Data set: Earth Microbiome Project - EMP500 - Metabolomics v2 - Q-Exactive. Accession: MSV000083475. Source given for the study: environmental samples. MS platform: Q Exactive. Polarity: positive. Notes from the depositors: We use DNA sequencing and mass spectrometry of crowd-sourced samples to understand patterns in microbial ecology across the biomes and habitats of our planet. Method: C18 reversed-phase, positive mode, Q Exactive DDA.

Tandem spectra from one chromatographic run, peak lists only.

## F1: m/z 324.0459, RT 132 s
medium (10 to 50%): [153.1133; 201.0768; 228.0640; 264.9603; 270.9709; 281.0027; 294.9820; 306.9821]
strong (over 50%): [202.0845; 245.0904]

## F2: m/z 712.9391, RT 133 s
weak (up to 10%): [202.0847; 309.0215; 310.0123; 326.0071]
medium (10 to 50%): [324.0101; 328.8913; 387.9404; 389.9380]
strong (over 50%): [60.0560; 330.8896]

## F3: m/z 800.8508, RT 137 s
weak (up to 10%): [122.0712; 287.9739; 289.9728; 329.9971; 331.9943; 378.1062]
medium (10 to 50%): [409.9218; 413.9189; 429.9302]
strong (over 50%): [411.9199]

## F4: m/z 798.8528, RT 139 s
weak (up to 10%): [60.0559; 122.0714; 287.9736; 329.9960; 392.3435; 411.8655; 429.9296]
medium (10 to 50%): [427.9333]
strong (over 50%): [409.9216; 411.9197]

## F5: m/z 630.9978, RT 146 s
medium (10 to 50%): [159.0559; 165.0661; 187.0500; 193.0605; 229.0713; 385.9057; 631.0024]
strong (over 50%): [176.0815; 217.0718; 246.0982]

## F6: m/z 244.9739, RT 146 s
weak (up to 10%): [132.0677; 173.9369; 174.0657; 197.9368; 202.0611; 202.0841; 229.1930]
medium (10 to 50%): [215.9476; 236.2004]
strong (over 50%): [244.9741]

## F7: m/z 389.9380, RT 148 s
weak (up to 10%): [171.0552; 249.9732; 251.9715; 308.0161; 309.0228; 310.0117; 311.0194]
medium (10 to 50%): [389.9379]
strong (over 50%): [60.0560; 330.8896]

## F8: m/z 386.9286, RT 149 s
medium (10 to 50%): [187.0695; 202.0803; 278.9822; 328.8912; 357.9004]
strong (over 50%): [229.0910; 264.9795; 307.0008; 308.0089; 386.9271]

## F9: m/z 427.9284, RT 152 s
weak (up to 10%): [225.0880; 304.0067; 306.0043; 346.0042; 348.0026]
medium (10 to 50%): [240.0991; 347.0122; 349.0101]
strong (over 50%): [268.0939; 427.9283]

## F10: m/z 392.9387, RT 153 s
weak (up to 10%): [61.0531; 61.0594; 270.0009; 311.0145]
medium (10 to 50%): [252.9745; 312.0222; 332.8877; 392.9386]
strong (over 50%): [60.0560; 333.8907]

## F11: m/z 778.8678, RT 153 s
weak (up to 10%): [309.0233; 310.0108; 311.0197]
medium (10 to 50%): [328.8917; 332.8874; 387.9402; 391.9357]
strong (over 50%): [60.0560; 330.8896; 389.9381]

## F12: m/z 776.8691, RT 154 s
weak (up to 10%): [228.0883; 249.9738; 308.0166; 309.0248; 310.0131]
medium (10 to 50%): [328.8918; 330.8896; 387.9406; 389.9384]
strong (over 50%): [60.0560]

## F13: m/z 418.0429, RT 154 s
weak (up to 10%): [150.0786; 163.0865; 199.0714; 230.0895]
medium (10 to 50%): [186.0997; 209.0919; 418.0427]
strong (over 50%): [245.1130]

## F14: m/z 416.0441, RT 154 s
weak (up to 10%): [150.0787; 163.0863; 194.0685; 199.0710; 230.0896]
medium (10 to 50%): [186.0996; 209.0918; 416.0446]
strong (over 50%): [245.1130]

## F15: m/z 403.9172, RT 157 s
medium (10 to 50%): [244.0828; 344.8690; 386.8916]
strong (over 50%): [201.0768; 227.0561; 279.9953; 281.9932; 323.0011; 324.9990; 403.9172]

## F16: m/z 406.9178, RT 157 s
weak (up to 10%): [201.0755; 308.9749; 347.8698]
medium (10 to 50%): [202.0802; 228.0594; 245.0860; 281.9914]
strong (over 50%): [282.9962; 326.0016; 406.9181]

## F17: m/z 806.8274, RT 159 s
medium (10 to 50%): [201.0771; 227.0558; 244.0828; 279.9956; 281.9933; 323.0008; 324.9990; 401.9178; 405.9149]
strong (over 50%): [403.9171]

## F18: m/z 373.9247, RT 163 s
weak (up to 10%): [150.0785; 165.1021; 225.9733; 246.0984; 304.8913; 342.1557; 356.8976]
medium (10 to 50%): [186.0996; 373.9244]
strong (over 50%): [201.1230]

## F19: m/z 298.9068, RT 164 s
weak (up to 10%): [145.9698; 147.9667; 190.9091; 206.9138]
medium (10 to 50%): [217.9910; 219.9878; 298.9068]
strong (over 50%): [226.8858]

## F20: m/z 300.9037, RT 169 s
weak (up to 10%): [195.0549; 239.0812; 265.0607]
medium (10 to 50%): [147.9668; 211.0863; 273.0865; 283.0712; 300.9040]
strong (over 50%): [219.9879; 228.8830]

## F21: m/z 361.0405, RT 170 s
weak (up to 10%): [59.0608; 82.0652; 128.0704; 129.0739; 141.1021; 142.1058]
strong (over 50%): [187.1075; 188.1111; 361.0404]

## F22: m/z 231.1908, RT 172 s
weak (up to 10%): [127.0323; 128.0362; 167.1485; 187.1093; 208.1875; 213.1980]
medium (10 to 50%): [58.0655; 231.1896]
strong (over 50%): [222.2034]

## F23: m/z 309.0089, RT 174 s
weak (up to 10%): [175.0756; 185.0977; 199.0976; 241.1193; 249.8497; 258.1458; 275.1725]
medium (10 to 50%): [121.0633; 229.1196]
strong (over 50%): [94.0287]

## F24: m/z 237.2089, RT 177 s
weak (up to 10%): [58.0644; 96.0793; 158.0834; 193.1686; 200.1902; 209.1954; 214.1880; 216.2031]
medium (10 to 50%): [228.2033]
strong (over 50%): [237.2083]

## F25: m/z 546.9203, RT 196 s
medium (10 to 50%): [192.0224; 207.0695; 209.0489; 210.0331; 235.0645; 246.0744; 261.0438; 279.0543]
strong (over 50%): [166.0431; 218.0381]

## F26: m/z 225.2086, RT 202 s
weak (up to 10%): [55.0548; 58.0656; 173.9373; 208.2059]
medium (10 to 50%): [216.2034]
strong (over 50%): [225.2086]

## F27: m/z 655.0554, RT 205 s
weak (up to 10%): [175.0977; 177.0881; 199.0977; 246.1454; 351.1666; 508.9867]
medium (10 to 50%): [179.1038; 241.1193; 258.1458]
strong (over 50%): [229.1195]

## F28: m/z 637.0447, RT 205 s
weak (up to 10%): [122.0712; 175.0978; 177.0880; 199.0974; 246.1457; 351.1674]
medium (10 to 50%): [179.1037; 241.1194; 258.1460]
strong (over 50%): [229.1195]

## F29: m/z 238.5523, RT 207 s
weak (up to 10%): [148.0868; 171.9390; 220.2060]
medium (10 to 50%): [58.0655; 173.9369]
strong (over 50%): [229.2111]

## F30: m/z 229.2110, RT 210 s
weak (up to 10%): [58.0641; 70.0639; 81.0684; 95.0839; 167.1482; 214.0508; 215.1954; 224.2012]
strong (over 50%): [220.2058; 229.2116]

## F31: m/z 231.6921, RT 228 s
weak (up to 10%): [58.0655; 194.1899; 195.1793; 208.1874; 208.2059; 210.1851; 222.1849; 224.2005]
strong (over 50%): [209.1954; 223.1929]

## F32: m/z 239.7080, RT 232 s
weak (up to 10%): [58.0656; 96.0806; 224.2008; 231.1867]
medium (10 to 50%): [194.1900; 208.1873; 208.2060; 222.1852]
strong (over 50%): [216.2034; 230.2005]

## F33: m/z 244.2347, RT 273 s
weak (up to 10%): [55.0547; 57.0703; 69.0701; 141.0477; 214.2057; 223.2264]
medium (10 to 50%): [235.7310; 244.2348]
strong (over 50%): [235.2293]

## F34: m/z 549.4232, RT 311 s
weak (up to 10%): [86.0967; 95.0855; 97.1011; 100.1120; 132.1017; 418.3291]
medium (10 to 50%): [404.3142]
strong (over 50%): [154.0838; 168.0994; 549.4234]

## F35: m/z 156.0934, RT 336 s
weak (up to 10%): [72.9375; 113.9636; 115.0541; 132.0512; 133.0547]
strong (over 50%): [141.0698; 156.0934]

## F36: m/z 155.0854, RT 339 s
weak (up to 10%): [56.9652; 72.9374; 90.9477; 119.0435; 123.0459; 131.9742]
medium (10 to 50%): [113.9636; 141.0565; 155.0854]
strong (over 50%): [132.0513]

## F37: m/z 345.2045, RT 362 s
medium (10 to 50%): [71.0858; 93.0698; 95.0855; 99.0803; 107.0854; 109.1012; 121.1011; 149.1321; 151.1116]
strong (over 50%): [345.2029]

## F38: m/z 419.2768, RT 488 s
weak (up to 10%): [69.0630; 112.1121; 113.1153; 194.9163; 198.2044; 259.0573; 261.3087; 277.2729]
medium (10 to 50%): [197.2010]
strong (over 50%): [419.2771]

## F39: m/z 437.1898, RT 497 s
weak (up to 10%): [128.0433; 153.0620; 167.1903; 408.0809]
medium (10 to 50%): [90.9766]
strong (over 50%): [301.2115; 437.1910]

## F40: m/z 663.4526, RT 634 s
weak (up to 10%): [147.1167; 219.1752; 281.7512]
medium (10 to 50%): [57.0703; 327.0764; 383.1398; 551.3264; 607.3868]
strong (over 50%): [439.2024; 495.2650]

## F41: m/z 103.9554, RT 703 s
weak (up to 10%): [60.0812; 61.0400]
strong (over 50%): [62.9295]

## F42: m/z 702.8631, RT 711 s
weak (up to 10%): [294.9377; 430.9138]
medium (10 to 50%): [90.9766; 362.9275]
strong (over 50%): [158.9640; 226.9514]

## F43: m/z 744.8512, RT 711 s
weak (up to 10%): [90.9766; 158.9642; 226.9518; 404.9145]
medium (10 to 50%): [336.9263]
strong (over 50%): [64.9777; 200.9521]

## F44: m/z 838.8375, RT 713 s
weak (up to 10%): [58.9337; 186.9674; 403.8989; 505.7195; 747.0067]
medium (10 to 50%): [90.9768; 158.9639; 362.9256; 430.9150]
strong (over 50%): [226.9515]

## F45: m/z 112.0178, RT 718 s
weak (up to 10%): [79.9965; 88.0042; 97.0094]
medium (10 to 50%): [98.0071; 106.9628]
strong (over 50%): [70.9420; 88.9523; 89.0019]

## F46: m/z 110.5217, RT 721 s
weak (up to 10%): [72.9372; 90.9475; 96.0092; 97.0094; 108.9581]
medium (10 to 50%): [77.9988; 88.0041]
strong (over 50%): [87.0040]

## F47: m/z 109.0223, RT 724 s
weak (up to 10%): [51.9404; 68.9429; 77.0012; 85.9454; 95.0115; 103.9558]
strong (over 50%): [67.9351; 86.0064]
